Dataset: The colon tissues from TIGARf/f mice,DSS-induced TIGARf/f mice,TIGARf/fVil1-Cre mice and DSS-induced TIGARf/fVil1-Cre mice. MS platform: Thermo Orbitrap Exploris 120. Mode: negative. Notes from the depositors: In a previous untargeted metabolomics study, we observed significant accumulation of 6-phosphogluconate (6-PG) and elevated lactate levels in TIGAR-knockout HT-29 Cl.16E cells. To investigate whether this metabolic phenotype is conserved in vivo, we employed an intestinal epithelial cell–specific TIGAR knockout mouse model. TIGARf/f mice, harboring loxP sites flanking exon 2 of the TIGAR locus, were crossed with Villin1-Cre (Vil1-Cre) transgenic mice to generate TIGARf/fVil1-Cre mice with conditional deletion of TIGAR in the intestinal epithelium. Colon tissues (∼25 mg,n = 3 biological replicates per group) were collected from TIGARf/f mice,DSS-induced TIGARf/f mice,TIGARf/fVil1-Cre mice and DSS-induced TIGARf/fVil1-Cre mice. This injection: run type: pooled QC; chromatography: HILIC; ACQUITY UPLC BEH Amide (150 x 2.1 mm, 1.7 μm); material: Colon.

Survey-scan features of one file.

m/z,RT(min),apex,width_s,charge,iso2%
118.016,7.63,6.8e4,3,-,-
112.052,7.64,1.2e5,2,-,-
103.004,7.64,5.3e4,9,-,-
80.002,7.65,1.0e5,4,-,-
112.052,7.66,1.1e5,2,-,-
74.025,7.66,6.5e4,3,-,-
118.993,7.66,4.0e4,8,-,-
95.025,7.66,3.9e4,10,-,-
118.016,7.66,6.7e4,2,-,-
93.009,7.66,6.1e4,9,-,-
92.025,7.67,6.6e4,4,-,-
119.947,7.67,4.6e4,5,-,-
112.016,7.68,7.2e4,2,1,-
96.960,7.68,3.2e4,12,-,-
73.030,7.68,1.4e5,2,-,-
128.036,7.68,5.7e4,3,-,-
80.002,7.69,3.9e4,3,-,-
78.959,7.69,1.7e5,2,-,-
71.014,7.69,1.3e5,4,-,-
93.009,7.70,6.2e4,2,-,-
148.970,7.70,5.0e4,10,-,-
75.009,7.71,8.1e4,7,-,-
112.999,7.71,4.2e4,4,-,-
112.052,7.72,1.1e5,4,-,-
127.001,7.72,4.2e4,5,-,-
96.960,7.72,3.6e4,2,-,-
146.960,7.72,3.3e4,6,-,-
80.002,7.72,9.6e4,4,-,-
79.018,7.72,3.2e4,4,-,-
73.030,7.73,1.4e5,5,-,-
119.947,7.73,5.0e4,6,-,-
92.025,7.74,6.3e4,3,-,-
71.014,7.75,1.4e5,3,-,-
112.923,7.75,7.2e4,11,-,-
117.021,7.75,6.1e4,5,-,-
126.031,7.75,3.7e4,5,-,-
93.009,7.76,6.3e4,5,-,-
74.025,7.76,5.9e4,7,-,-
80.002,7.77,8.7e4,2,-,-
134.018,7.77,5.9e4,6,-,-
